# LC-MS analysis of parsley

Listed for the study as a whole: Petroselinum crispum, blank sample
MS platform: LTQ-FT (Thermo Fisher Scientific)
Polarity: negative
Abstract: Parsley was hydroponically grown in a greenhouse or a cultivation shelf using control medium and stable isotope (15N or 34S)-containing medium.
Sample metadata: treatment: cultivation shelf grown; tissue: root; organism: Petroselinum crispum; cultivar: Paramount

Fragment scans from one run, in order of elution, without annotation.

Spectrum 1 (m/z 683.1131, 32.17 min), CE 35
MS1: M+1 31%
# small (below 20%)
327.1505, 397.3040, 466.3281, 467.4208, 520.2853, 528.7107, 597.0400, 663.7277, 664.3764, 665.1420
# large (above 20% of base peak)
283.0407, 639.1848

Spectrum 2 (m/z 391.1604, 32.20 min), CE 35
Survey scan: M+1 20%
# small (below 20%)
160.9255, 179.1242, 211.0208
# large (above 20% of base peak)
345.1960

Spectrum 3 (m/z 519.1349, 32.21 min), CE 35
# small (below 20%)
263.2359, 357.3196, 422.2890, 433.2272, 435.4119, 437.2138, 439.2997, 457.1216, 473.1856, 475.0641, 477.1432, 483.3371, 501.1847
# large (above 20% of base peak)
447.3718

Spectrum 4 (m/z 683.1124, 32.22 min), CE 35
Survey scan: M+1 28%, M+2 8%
# small (below 20%)
306.2200, 467.5527, 476.9829, 520.4185, 528.6197, 554.2551, 597.1863, 619.5591, 637.0399, 638.2549, 664.4601, 665.3947
# large (above 20% of base peak)
283.1104, 639.1545

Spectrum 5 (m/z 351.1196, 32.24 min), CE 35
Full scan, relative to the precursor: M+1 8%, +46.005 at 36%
# small (below 20%)
189.0888, 195.0890, 247.1234, 259.0764, 271.1256, 272.9576, 277.2738, 303.1081, 315.2056, 321.0643
# large (above 20% of base peak)
289.1834, 291.1639, 307.1718, 333.1328

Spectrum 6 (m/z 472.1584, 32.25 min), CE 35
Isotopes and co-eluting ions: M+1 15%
# small (below 20%)
301.1834, 344.1158, 385.2352, 386.3136, 411.3647, 429.2855, 430.2230, 455.2191
# large (above 20% of base peak)
300.1223, 343.1413, 404.2368, 405.3161, 427.0514, 454.2643

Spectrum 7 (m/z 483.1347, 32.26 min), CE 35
# small (below 20%)
283.0794, 327.0786, 333.2276, 437.2718, 459.4721, 465.2752
# large (above 20% of base peak)
439.3259

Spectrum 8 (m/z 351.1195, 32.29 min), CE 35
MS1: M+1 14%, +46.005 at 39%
# small (below 20%)
184.0074, 195.2491, 247.0001, 259.1165, 271.0775, 273.1781, 277.1975, 303.1855, 305.1225, 321.1812
# large (above 20% of base peak)
289.0983, 291.1853, 307.2018, 333.2258

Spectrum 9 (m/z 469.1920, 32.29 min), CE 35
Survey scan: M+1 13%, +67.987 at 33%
# small (below 20%)
161.0338, 175.0100, 184.9068, 337.1265, 351.3181, 363.2776, 397.3279, 407.3533, 425.2508, 439.3828
# large (above 20% of base peak)
293.1969, 409.2488, 423.3340, 451.2304

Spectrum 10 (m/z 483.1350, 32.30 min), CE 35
# small (below 20%)
275.0556, 283.1570, 321.2436, 333.3093, 437.1076, 465.3853
# large (above 20% of base peak)
439.2651

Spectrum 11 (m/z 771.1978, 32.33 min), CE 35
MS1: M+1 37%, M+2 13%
# small (below 20%)
271.1136, 433.2888, 651.3202
# large (above 20% of base peak)
591.2739, 609.2504

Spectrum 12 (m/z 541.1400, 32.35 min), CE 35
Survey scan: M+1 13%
# small (below 20%)
347.1801, 361.3577, 365.2401, 379.1533, 393.1479, 397.3810, 411.2074, 461.1279, 481.5046, 493.3147, 495.1296, 497.0693, 522.9655
# large (above 20% of base peak)
453.1876

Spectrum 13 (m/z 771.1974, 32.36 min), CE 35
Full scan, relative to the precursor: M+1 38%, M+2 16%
# small (below 20%)
271.1645, 433.2150, 651.2800
# large (above 20% of base peak)
591.3105, 609.2352

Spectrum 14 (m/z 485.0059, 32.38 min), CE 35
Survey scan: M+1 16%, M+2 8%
# small (below 20%)
321.0017
# large (above 20% of base peak)
405.1193, 406.1697

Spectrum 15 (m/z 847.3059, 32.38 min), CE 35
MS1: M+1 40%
# small (below 20%)
448.1800, 467.3152, 640.3517, 704.2725, 726.1475, 751.0780, 755.1198, 783.0260, 785.6567, 800.9145, 805.7221
# large (above 20% of base peak)
423.2101, 639.4060, 829.5359

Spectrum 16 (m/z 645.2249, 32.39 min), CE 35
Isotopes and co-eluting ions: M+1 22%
# small (below 20%)
231.2379, 462.1922, 501.4423, 515.6191, 535.8818, 582.7686, 600.6868
# large (above 20% of base peak)
261.1106, 321.1943, 465.2623, 469.5034, 483.3657, 503.2590, 627.4483

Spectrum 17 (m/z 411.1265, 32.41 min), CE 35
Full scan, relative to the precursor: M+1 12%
# small (below 20%)
160.1023, 161.1453, 165.1289, 351.1573, 365.2679, 367.0990, 369.2469, 393.3756
# large (above 20% of base peak)
117.9620, 144.0467, 247.1000, 279.1587, 362.2060, 375.3084

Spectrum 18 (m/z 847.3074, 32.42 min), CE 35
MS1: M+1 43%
# small (below 20%)
414.2626, 461.1741, 503.4777, 505.4037, 639.3022, 673.3711, 742.5347, 767.0069
# large (above 20% of base peak)
423.2418, 433.1621, 713.4788, 756.7906, 803.5820, 828.4080

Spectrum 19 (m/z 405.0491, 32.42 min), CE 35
# small (below 20%)
325.2350, 359.1810, 387.2841
# large (above 20% of base peak)
240.9574

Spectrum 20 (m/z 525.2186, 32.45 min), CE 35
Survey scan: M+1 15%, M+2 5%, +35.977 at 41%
# small (below 20%)
285.0474, 345.0540, 349.2171, 399.2858, 423.2281, 443.1404, 444.1133, 445.4061, 489.1161, 507.1741, 516.2984
# large (above 20% of base peak)
360.9738, 373.1835, 479.2455

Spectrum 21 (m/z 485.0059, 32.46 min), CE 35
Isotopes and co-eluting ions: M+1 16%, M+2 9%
# small (below 20%)
241.0714, 321.0832, 423.2304, 441.1878, 467.1828
# large (above 20% of base peak)
405.1118, 406.1136

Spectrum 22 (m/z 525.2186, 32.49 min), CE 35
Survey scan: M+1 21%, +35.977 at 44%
# small (below 20%)
258.0083, 293.1766, 311.0912, 360.9434, 404.4015, 433.2136, 438.1461, 445.1537, 463.2450, 465.2849
# large (above 20% of base peak)
373.1405, 479.1478, 481.3646, 507.3162

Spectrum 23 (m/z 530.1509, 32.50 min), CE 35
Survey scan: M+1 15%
# small (below 20%)
191.0646, 306.3026, 311.0456, 344.3909, 350.2755, 367.8810, 376.1862, 403.3613, 417.4595, 485.4473, 486.2931, 512.9943
# large (above 20% of base peak)
484.2042, 512.1339

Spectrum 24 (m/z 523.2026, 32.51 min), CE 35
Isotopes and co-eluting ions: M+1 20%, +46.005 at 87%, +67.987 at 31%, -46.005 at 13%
# small (below 20%)
285.2314, 337.2765, 343.1411, 360.1617, 361.2964, 376.1997, 391.0297, 398.7590, 432.9979, 443.1500, 479.1201, 505.2764
# large (above 20% of base peak)
359.0535, 477.1822

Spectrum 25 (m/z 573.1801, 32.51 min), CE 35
# small (below 20%)
209.1758, 227.1801, 229.1395, 231.1291, 411.0995, 429.1564, 476.1053, 513.3713, 527.6555, 528.7496, 531.2813, 537.1475, 555.0858
# large (above 20% of base peak)
454.2900

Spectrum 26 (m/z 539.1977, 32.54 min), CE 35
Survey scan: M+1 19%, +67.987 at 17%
# small (below 20%)
317.0299, 345.1661, 359.1042, 363.3896, 377.1698, 418.2504, 459.0594, 460.1571, 494.1096, 495.3156, 521.3140
# large (above 20% of base peak)
493.2381

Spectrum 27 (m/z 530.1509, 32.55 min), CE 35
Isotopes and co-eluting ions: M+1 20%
# small (below 20%)
306.2639, 311.1894, 333.8397, 345.1160, 396.9781, 438.1005, 442.0986, 448.2332, 450.2448, 455.4791, 469.1514, 503.1109
# large (above 20% of base peak)
484.2371, 512.0984

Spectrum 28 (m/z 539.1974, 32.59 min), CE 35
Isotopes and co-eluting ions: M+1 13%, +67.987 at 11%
# small (below 20%)
201.1311, 301.1220, 345.1793, 359.0182, 377.3081, 423.0618, 447.2784, 469.3293, 477.4286, 494.3452, 495.4698, 521.3948
# large (above 20% of base peak)
459.1003, 493.3224

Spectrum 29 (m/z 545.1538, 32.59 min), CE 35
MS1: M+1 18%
# small (below 20%)
206.9629, 293.0848, 323.0639, 365.2515, 369.1013, 381.2116, 399.2050, 413.0356, 501.3307, 526.1302, 527.3068
# large (above 20% of base peak)
383.0956

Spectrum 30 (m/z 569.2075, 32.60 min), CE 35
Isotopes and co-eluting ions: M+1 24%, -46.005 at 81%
# small (below 20%)
282.9478, 337.2263, 369.0768, 393.4048, 407.2311, 489.3013, 499.3896, 511.2092, 521.0262, 551.1649, 552.2049
# large (above 20% of base peak)
483.1542, 523.1202, 525.1993
